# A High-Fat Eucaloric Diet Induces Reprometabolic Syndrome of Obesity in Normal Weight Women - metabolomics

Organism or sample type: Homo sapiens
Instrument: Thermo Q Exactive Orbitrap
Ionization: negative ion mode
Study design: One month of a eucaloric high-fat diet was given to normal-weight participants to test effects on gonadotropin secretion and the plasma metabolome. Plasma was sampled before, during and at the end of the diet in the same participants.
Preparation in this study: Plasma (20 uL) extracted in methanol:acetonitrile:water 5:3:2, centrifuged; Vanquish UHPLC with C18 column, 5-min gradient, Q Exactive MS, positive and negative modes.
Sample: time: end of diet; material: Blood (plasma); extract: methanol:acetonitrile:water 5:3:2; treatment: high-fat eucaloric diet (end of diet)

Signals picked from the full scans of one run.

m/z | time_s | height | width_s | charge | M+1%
303.111 | 179 | 1.0e5 | 2 | - | -
127.014 | 179 | 7.0e4 | 3 | - | -
315.254 | 179 | 4.0e5 | 3 | - | -
417.341 | 179 | 3.2e5 | 8 | - | -
65.060 | 179 | 2.7e5 | 2 | - | -
729.626 | 179 | 1.8e5 | 3 | 1 | 68
793.550 | 179 | 1.6e5 | 17 | - | -
320.271 | 179 | 1.3e5 | 1 | - | -
353.281 | 179 | 1.3e5 | 2 | - | -
65.171 | 179 | 9.8e4 | 2 | - | -
374.282 | 180 | 1.5e5 | 2 | - | -
163.098 | 180 | 1.3e5 | 3 | - | -
296.127 | 180 | 1.2e5 | 3 | - | -
355.159 | 180 | 1.2e5 | 2 | - | -
312.172 | 180 | 2.1e5 | 26 | - | -
559.471 | 180 | 1.8e5 | 2 | - | -
245.116 | 180 | 1.1e5 | 7 | - | -
140.045 | 180 | 2.6e5 | 94 | - | -
67.950 | 180 | 1.9e5 | 2 | - | -
72.992 | 180 | 1.7e5 | 50 | - | -
861.550 | 180 | 1.5e5 | 11 | - | -
178.073 | 180 | 1.5e5 | 47 | - | -
339.266 | 180 | 1.0e5 | 3 | - | -
87.951 | 180 | 7.4e4 | 3 | - | -
185.070 | 180 | 7.1e4 | 3 | - | -
166.061 | 181 | 2.2e5 | 85 | - | -
270.111 | 181 | 1.7e5 | 7 | - | -
265.121 | 181 | 1.4e5 | 10 | - | -
717.528 | 181 | 1.4e5 | 13 | - | -
393.313 | 181 | 1.2e5 | 3 | - | -
253.104 | 181 | 1.2e5 | 8 | - | -
116.962 | 181 | 9.3e4 | 9 | - | -
277.185 | 181 | 7.6e4 | 3 | - | -
585.487 | 181 | 3.1e5 | 2 | 1 | 37
67.950 | 181 | 2.9e5 | 2 | - | -
701.535 | 181 | 1.6e5 | 11 | - | -
68.062 | 181 | 1.2e5 | 2 | - | -
381.174 | 181 | 1.2e5 | 2 | - | -
365.281 | 181 | 1.2e5 | 2 | - | -
449.364 | 181 | 8.6e4 | 3 | - | -
886.554 | 182 | 3.8e5 | 11 | 1 | 37
116.923 | 182 | 3.7e5 | 3 | - | -
84.008 | 182 | 3.6e5 | 54 | - | -
151.061 | 182 | 3.2e5 | 12 | - | -
174.066 | 182 | 3.2e5 | 5 | - | -
363.252 | 182 | 3.2e5 | 3 | - | -
137.034 | 182 | 3.1e5 | 78 | - | -
265.148 | 182 | 3.0e5 | 28 | - | -
160.070 | 182 | 2.7e5 | 48 | - | -
755.642 | 182 | 2.7e5 | 4 | 1 | 71
152.045 | 182 | 2.6e5 | 54 | - | -
242.105 | 182 | 2.4e5 | 5 | - | -
400.297 | 182 | 2.4e5 | 3 | - | -
833.619 | 182 | 2.3e5 | 2 | - | -
341.270 | 182 | 2.2e5 | 3 | - | -
232.084 | 182 | 2.0e5 | 13 | - | -
154.061 | 182 | 1.8e5 | 18 | - | -
346.286 | 182 | 1.7e5 | 2 | - | -
415.308 | 182 | 1.7e5 | 4 | - | -
84.019 | 182 | 1.6e5 | 10 | - | -
317.226 | 182 | 1.6e5 | 2 | - | -
256.132 | 182 | 1.5e5 | 4 | - | -
241.217 | 182 | 1.4e5 | 5 | - | -
206.068 | 182 | 1.4e5 | 10 | - | -
239.068 | 182 | 1.3e5 | 3 | - | -
379.297 | 182 | 1.3e5 | 2 | - | -
236.094 | 182 | 1.2e5 | 7 | - | -
246.100 | 182 | 1.2e5 | 40 | - | -
521.334 | 182 | 1.2e5 | 2 | - | -
443.357 | 182 | 1.1e5 | 2 | - | -
309.122 | 182 | 1.1e5 | 4 | - | -
612.332 | 182 | 1.1e5 | 6 | - | -
101.034 | 182 | 1.1e5 | 4 | - | -
133.014 | 182 | 1.0e5 | 1 | - | -
293.179 | 182 | 9.7e4 | 6 | - | -
775.546 | 182 | 9.4e4 | 5 | - | -
76.986 | 182 | 9.2e4 | 3 | - | -
231.088 | 182 | 9.0e4 | 2 | - | -
240.108 | 182 | 8.6e4 | 3 | - | -
326.188 | 182 | 2.1e5 | 26 | - | -
258.100 | 182 | 1.1e5 | 7 | - | -
591.464 | 182 | 1.8e5 | 5 | - | -
786.530 | 182 | 9.5e4 | 4 | - | -
93.019 | 182 | 8.5e4 | 5 | - | -
72.008 | 182 | 6.8e4 | 3 | - | -
116.923 | 183 | 3.8e5 | 4 | - | -
140.985 | 183 | 1.1e5 | 15 | - | -
139.061 | 183 | 8.7e4 | 4 | - | -
792.578 | 183 | 1.4e5 | 6 | - | -
227.201 | 183 | 1.3e5 | 4 | - | -
724.527 | 183 | 8.3e4 | 2 | - | -
238.110 | 184 | 9.9e4 | 11 | - | -
535.409 | 184 | 7.0e4 | 2 | - | -
116.923 | 184 | 3.3e5 | 7 | - | -
362.286 | 184 | 1.5e5 | 25 | - | -
580.361 | 184 | 1.0e5 | 17 | - | -
115.075 | 184 | 6.3e4 | 2 | - | -
598.371 | 184 | 1.4e5 | 20 | - | -
802.561 | 184 | 1.3e5 | 3 | - | -
309.122 | 184 | 1.2e5 | 41 | - | -
267.233 | 184 | 1.1e5 | 2 | - | -
147.074 | 184 | 1.1e5 | 6 | - | -
117.931 | 184 | 1.0e5 | 3 | - | -
128.024 | 184 | 9.8e4 | 4 | - | -
140.024 | 184 | 9.8e4 | 4 | - | -
148.087 | 184 | 9.5e4 | 3 | - | -
213.053 | 184 | 8.1e4 | 4 | - | -
133.943 | 185 | 1.0e5 | 10 | - | -
96.019 | 185 | 7.0e4 | 3 | - | -
137.082 | 186 | 1.2e5 | 5 | - | -
116.893 | 186 | 7.8e4 | 4 | - | -
115.039 | 186 | 9.8e4 | 11 | - | -
535.408 | 186 | 9.4e4 | 2 | - | -
139.069 | 186 | 7.3e4 | 4 | - | -
124.998 | 186 | 7.3e4 | 6 | - | -
285.083 | 186 | 1.3e5 | 24 | - | -
116.924 | 187 | 3.6e5 | 3 | - | -
597.369 | 187 | 3.1e5 | 14 | - | -
593.373 | 187 | 2.7e5 | 13 | - | -
612.386 | 187 | 2.1e5 | 14 | - | -
671.351 | 187 | 1.4e5 | 26 | - | -
493.390 | 187 | 1.3e5 | 6 | - | -
389.288 | 187 | 1.3e5 | 7 | - | -
551.363 | 187 | 1.3e5 | 5 | - | -
449.295 | 187 | 1.2e5 | 5 | - | -
740.523 | 187 | 1.1e5 | 2 | - | -
451.325 | 187 | 1.0e5 | 5 | - | -
239.060 | 187 | 9.4e4 | 6 | - | -
785.671 | 187 | 9.1e4 | 5 | - | -
100.003 | 187 | 9.5e4 | 12 | - | -
149.035 | 187 | 8.5e4 | 5 | - | -
144.030 | 188 | 7.7e4 | 4 | - | -
94.979 | 188 | 7.6e4 | 5 | - | -
175.081 | 188 | 7.3e4 | 6 | - | -
117.931 | 188 | 7.1e4 | 3 | - | -
135.944 | 188 | 2.2e5 | 44 | - | -
539.432 | 188 | 1.5e5 | 3 | - | -
66.016 | 188 | 7.5e4 | 2 | - | -
215.093 | 189 | 8.5e4 | 3 | - | -
551.363 | 190 | 1.1e5 | 6 | - | -
147.075 | 190 | 1.0e5 | 18 | - | -
112.039 | 190 | 7.8e4 | 3 | - | -
220.084 | 190 | 7.5e4 | 3 | - | -
425.364 | 190 | 2.4e5 | 3 | - | -
277.184 | 190 | 8.3e4 | 5 | - | -
185.070 | 191 | 1.1e5 | 38 | - | -
594.376 | 191 | 1.1e5 | 13 | - | -
613.560 | 191 | 9.2e4 | 6 | - | -
216.052 | 191 | 8.3e4 | 3 | - | -
180.033 | 191 | 2.5e5 | 30 | - | -
218.068 | 191 | 1.6e5 | 18 | - | -
688.581 | 191 | 1.2e5 | 15 | - | -
112.014 | 191 | 1.1e5 | 2 | - | -
76.986 | 191 | 1.0e5 | 9 | - | -
176.065 | 191 | 9.3e4 | 6 | - | -
140.024 | 191 | 9.3e4 | 3 | - | -
293.180 | 191 | 9.2e4 | 5 | - | -
139.014 | 191 | 8.2e4 | 2 | - | -
365.219 | 191 | 8.0e4 | 3 | - | -
149.035 | 191 | 7.9e4 | 4 | - | -
248.080 | 191 | 7.8e4 | 5 | - | -
117.931 | 191 | 7.3e4 | 5 | - | -
140.939 | 191 | 7.0e4 | 2 | - | -
238.092 | 192 | 7.3e4 | 3 | - | -
106.046 | 192 | 9.1e4 | 7 | - | -
139.061 | 193 | 9.6e4 | 16 | - | -
599.544 | 193 | 1.3e5 | 2 | - | -
231.088 | 193 | 7.8e4 | 4 | - | -
94.040 | 193 | 3.8e5 | 53 | - | -
67.029 | 193 | 3.8e5 | 51 | - | -
417.323 | 193 | 2.3e5 | 3 | - | -
151.050 | 193 | 1.9e5 | 30 | - | -
534.354 | 193 | 1.6e5 | 26 | - | -
403.307 | 193 | 1.2e5 | 2 | - | -
124.058 | 193 | 8.7e4 | 9 | - | -
164.046 | 194 | 4.0e5 | 66 | - | -
121.059 | 194 | 2.8e5 | 59 | - | -
148.070 | 194 | 2.7e5 | 51 | - | -
179.057 | 194 | 2.6e5 | 39 | - | -
100.039 | 194 | 2.4e5 | 29 | - | -
93.044 | 194 | 1.9e5 | 18 | - | -
226.073 | 194 | 1.9e5 | 34 | - | -
106.010 | 194 | 1.8e5 | 13 | - | -
268.096 | 194 | 1.7e5 | 14 | - | -
245.116 | 194 | 1.5e5 | 5 | - | -
702.597 | 194 | 1.5e5 | 28 | - | -
201.097 | 194 | 1.5e5 | 22 | - | -
230.068 | 194 | 1.4e5 | 26 | - | -
176.046 | 194 | 1.4e5 | 59 | - | -
190.036 | 194 | 1.2e5 | 4 | - | -
110.023 | 194 | 1.2e5 | 21 | - | -
162.086 | 194 | 1.2e5 | 35 | - | -
206.076 | 194 | 1.0e5 | 20 | - | -
220.084 | 194 | 9.8e4 | 6 | - | -
238.110 | 194 | 9.1e4 | 15 | - | -
201.957 | 194 | 8.8e4 | 6 | - | -
217.120 | 194 | 8.1e4 | 2 | - | -
189.097 | 194 | 7.9e4 | 4 | - | -
273.111 | 194 | 7.9e4 | 6 | - | -
153.030 | 194 | 7.3e4 | 3 | - | -
779.569 | 194 | 1.2e5 | 17 | - | -
168.031 | 194 | 9.9e4 | 3 | - | -
836.537 | 194 | 8.3e4 | 4 | - | -
137.082 | 194 | 1.5e5 | 11 | - | -
84.021 | 194 | 1.2e5 | 37 | - | -
106.051 | 194 | 9.4e4 | 2 | - | -
131.009 | 194 | 2.2e5 | 8 | - | -
117.931 | 194 | 7.5e4 | 3 | - | -
295.264 | 195 | 2.2e5 | 3 | - | -
253.217 | 195 | 8.9e4 | 4 | - | -
139.014 | 195 | 8.6e4 | 3 | - | -
203.057 | 195 | 1.5e5 | 58 | - | -
124.998 | 195 | 7.3e4 | 3 | - | -
164.065 | 196 | 2.1e5 | 53 | - | -
231.100 | 196 | 2.0e5 | 29 | - | -
228.108 | 196 | 8.2e4 | 8 | - | -
134.893 | 196 | 9.1e4 | 6 | - | -
256.132 | 196 | 1.1e5 | 10 | - | -
593.479 | 196 | 9.1e4 | 1 | - | -
141.066 | 196 | 6.0e4 | 2 | - | -
192.088 | 197 | 1.3e5 | 55 | - | -
200.077 | 197 | 8.1e4 | 7 | - | -
213.097 | 197 | 1.0e5 | 7 | - | -
151.070 | 197 | 8.8e4 | 10 | - | -
140.939 | 197 | 8.0e4 | 3 | - | -
268.132 | 198 | 2.0e5 | 4 | - | -
206.068 | 198 | 1.1e5 | 35 | - | -
295.143 | 198 | 1.0e5 | 6 | - | -
334.154 | 198 | 9.3e4 | 3 | - | -
215.093 | 198 | 9.2e4 | 17 | - | -
92.013 | 198 | 6.9e4 | 4 | - | -
101.034 | 198 | 7.3e4 | 4 | - | -
108.040 | 198 | 6.4e4 | 4 | - | -
137.939 | 198 | 9.5e4 | 18 | - | -
107.011 | 199 | 1.4e5 | 3 | - | -
109.998 | 199 | 1.1e5 | 4 | - | -
129.054 | 199 | 1.0e5 | 3 | - | -
149.009 | 199 | 8.8e4 | 3 | - | -
739.512 | 199 | 7.8e4 | 5 | - | -
82.016 | 199 | 7.6e4 | 2 | - | -
594.376 | 199 | 7.6e4 | 7 | - | -
106.069 | 199 | 1.7e5 | 29 | - | -
292.132 | 199 | 1.6e5 | 36 | - | -
190.109 | 199 | 1.1e5 | 20 | - | -
228.108 | 199 | 1.0e5 | 4 | - | -
207.088 | 199 | 9.0e4 | 5 | - | -
330.123 | 199 | 8.6e4 | 2 | - | -
153.030 | 199 | 7.6e4 | 2 | - | -
134.054 | 200 | 3.9e5 | 54 | - | -
187.081 | 200 | 3.2e5 | 48 | - | -
119.048 | 200 | 1.9e5 | 40 | - | -
199.062 | 200 | 1.8e5 | 27 | - | -
128.024 | 200 | 1.2e5 | 37 | - | -
100.003 | 200 | 9.6e4 | 7 | - | -
221.058 | 200 | 8.8e4 | 3 | - | -
83.026 | 200 | 8.8e4 | 3 | - | -
323.138 | 200 | 6.9e4 | 3 | - | -
253.217 | 200 | 6.8e4 | 4 | - | -
124.058 | 200 | 6.8e4 | 2 | - | -
583.257 | 201 | 2.7e5 | 3 | 1 | 40
145.059 | 201 | 1.4e5 | 42 | - | -
318.122 | 201 | 1.4e5 | 13 | - | -
236.094 | 201 | 1.3e5 | 32 | - | -
284.127 | 201 | 1.2e5 | 26 | - | -
211.081 | 201 | 1.0e5 | 8 | - | -
340.204 | 201 | 9.7e4 | 6 | - | -
111.038 | 201 | 9.5e4 | 3 | - | -
175.073 | 201 | 9.4e4 | 5 | - | -
200.077 | 201 | 9.1e4 | 4 | - | -
66.016 | 201 | 9.0e4 | 16 | - | -
140.985 | 201 | 7.9e4 | 6 | - | -
334.154 | 201 | 7.4e4 | 3 | - | -
220.084 | 201 | 7.2e4 | 2 | - | -
277.184 | 201 | 6.6e4 | 3 | - | -
688.582 | 201 | 8.5e4 | 2 | - | -
149.035 | 201 | 8.1e4 | 13 | - | -
99.990 | 201 | 7.9e4 | 5 | - | -
117.932 | 201 | 7.3e4 | 4 | - | -
248.080 | 201 | 6.5e4 | 2 | - | -
321.122 | 202 | 8.1e4 | 3 | - | -
297.122 | 202 | 7.2e4 | 4 | - | -
76.986 | 202 | 7.2e4 | 2 | - | -
87.007 | 202 | 1.2e5 | 14 | - | -
123.038 | 203 | 1.8e5 | 37 | - | -
91.012 | 203 | 1.0e5 | 7 | - | -
202.037 | 203 | 9.6e4 | 2 | - | -
158.059 | 203 | 7.1e4 | 5 | - | -
116.923 | 204 | 2.5e5 | 8 | - | -
593.479 | 204 | 1.3e5 | 9 | - | -
175.081 | 204 | 8.3e4 | 8 | - | -
137.939 | 204 | 7.2e4 | 2 | - | -
289.096 | 204 | 7.1e4 | 3 | - | -
147.055 | 204 | 9.2e4 | 5 | - | -
612.386 | 204 | 8.2e4 | 3 | - | -
108.040 | 204 | 8.0e4 | 3 | - | -
205.966 | 204 | 7.6e4 | 6 | - | -
109.022 | 204 | 7.5e4 | 2 | - | -
330.122 | 204 | 6.8e4 | 5 | - | -
766.536 | 205 | 7.8e4 | 4 | - | -
76.986 | 205 | 7.1e4 | 3 | - | -
774.540 | 205 | 6.9e4 | 2 | - | -
140.939 | 206 | 6.7e4 | 3 | - | -
495.406 | 206 | 1.5e5 | 3 | - | -
181.036 | 207 | 6.9e4 | 5 | - | -
598.371 | 207 | 6.0e4 | 4 | - | -
83.026 | 207 | 8.0e4 | 3 | - | -
207.088 | 207 | 7.4e4 | 4 | - | -
139.061 | 207 | 8.2e4 | 7 | - | -
111.038 | 207 | 7.0e4 | 5 | - | -
142.015 | 208 | 1.1e5 | 7 | - | -
83.000 | 208 | 7.3e4 | 7 | - | -
177.041 | 208 | 2.5e5 | 23 | - | -
184.026 | 208 | 1.2e5 | 4 | - | -
195.042 | 208 | 9.9e4 | 3 | - | -
160.014 | 208 | 9.5e4 | 4 | - | -
240.108 | 208 | 9.0e4 | 2 | - | -
217.120 | 208 | 8.3e4 | 3 | - | -
201.041 | 208 | 7.0e4 | 4 | - | -
98.035 | 208 | 3.1e5 | 46 | - | -
109.003 | 208 | 2.8e5 | 23 | - | -
162.041 | 208 | 2.7e5 | 23 | - | -
102.008 | 208 | 2.6e5 | 3 | - | -
80.000 | 208 | 2.1e5 | 5 | - | -
167.020 | 208 | 1.9e5 | 20 | - | -
75.007 | 208 | 1.5e5 | 19 | - | -
187.037 | 208 | 1.4e5 | 22 | - | -
82.016 | 208 | 1.3e5 | 2 | - | -
202.037 | 208 | 1.3e5 | 5 | - | -
154.025 | 208 | 1.1e5 | 14 | - | -
99.990 | 208 | 1.0e5 | 4 | - | -
112.014 | 208 | 9.7e4 | 28 | - | -
109.998 | 209 | 1.6e5 | 6 | - | -
148.034 | 209 | 1.3e5 | 7 | - | -
351.252 | 209 | 1.3e5 | 3 | - | -
200.077 | 209 | 8.0e4 | 6 | - | -
567.536 | 209 | 2.8e5 | 2 | 1 | 41
151.070 | 209 | 8.6e4 | 3 | - | -
107.031 | 209 | 7.1e4 | 5 | - | -
112.998 | 210 | 1.3e5 | 26 | - | -
217.084 | 210 | 1.9e5 | 50 | - | -
280.095 | 210 | 1.2e5 | 37 | - | -
297.122 | 210 | 7.3e4 | 2 | - | -
230.068 | 210 | 1.3e5 | 21 | - | -
87.007 | 210 | 8.7e4 | 3 | - | -
96.044 | 210 | 5.5e4 | 3 | - | -
246.100 | 210 | 9.5e4 | 16 | - | -
190.109 | 210 | 9.4e4 | 19 | - | -
83.026 | 210 | 8.7e4 | 3 | - | -
76.986 | 210 | 8.2e4 | 7 | - | -
228.100 | 211 | 4.0e5 | 48 | - | -
278.116 | 211 | 3.8e5 | 23 | - | -
305.127 | 211 | 3.7e5 | 9 | - | -
250.085 | 211 | 3.7e5 | 12 | - | -
123.019 | 211 | 3.6e5 | 36 | - | -
242.116 | 211 | 3.5e5 | 11 | - | -
228.089 | 211 | 3.5e5 | 32 | - | -
214.084 | 211 | 3.4e5 | 2 | - | -
291.112 | 211 | 3.4e5 | 22 | - | -
212.069 | 211 | 3.4e5 | 4 | - | -
253.096 | 211 | 3.3e5 | 4 | - | -
255.100 | 211 | 3.2e5 | 31 | - | -
293.127 | 211 | 3.2e5 | 33 | - | -
222.078 | 211 | 3.1e5 | 6 | - | -
181.051 | 211 | 3.0e5 | 26 | - | -
158.035 | 211 | 3.0e5 | 23 | - | -
249.089 | 211 | 2.9e5 | 6 | - | -
277.096 | 211 | 2.8e5 | 3 | - | -
235.074 | 211 | 2.7e5 | 18 | - | -
276.100 | 211 | 2.7e5 | 33 | - | -
116.923 | 211 | 2.6e5 | 9 | - | -
224.069 | 211 | 2.6e5 | 3 | - | -
189.089 | 211 | 2.6e5 | 48 | - | -
280.132 | 211 | 2.5e5 | 8 | - | -
215.068 | 211 | 2.4e5 | 27 | - | -
267.112 | 211 | 2.2e5 | 37 | - | -
265.096 | 211 | 2.2e5 | 5 | - | -
262.085 | 211 | 2.2e5 | 2 | - | -
318.122 | 211 | 2.2e5 | 2 | - | -
108.032 | 211 | 2.2e5 | 33 | - | -
227.068 | 211 | 2.1e5 | 32 | - | -
195.067 | 211 | 2.1e5 | 37 | - | -
282.111 | 211 | 2.0e5 | 22 | - | -
208.062 | 211 | 2.0e5 | 20 | - | -
332.138 | 211 | 2.0e5 | 8 | - | -
144.043 | 211 | 2.0e5 | 26 | - | -
344.138 | 211 | 2.0e5 | 4 | - | -
132.030 | 211 | 2.0e5 | 22 | - | -
281.127 | 211 | 1.9e5 | 9 | - | -
253.085 | 211 | 1.9e5 | 24 | - | -
189.041 | 211 | 1.8e5 | 23 | - | -
307.143 | 211 | 1.8e5 | 11 | - | -
317.127 | 211 | 1.8e5 | 12 | - | -
319.143 | 211 | 1.7e5 | 3 | - | -
96.019 | 211 | 1.6e5 | 14 | - | -
290.116 | 211 | 1.6e5 | 12 | - | -
263.105 | 211 | 1.6e5 | 39 | - | -
77.013 | 211 | 1.6e5 | 9 | - | -
221.058 | 211 | 1.6e5 | 8 | - | -
303.112 | 211 | 1.6e5 | 36 | - | -
330.122 | 211 | 1.5e5 | 2 | - | -
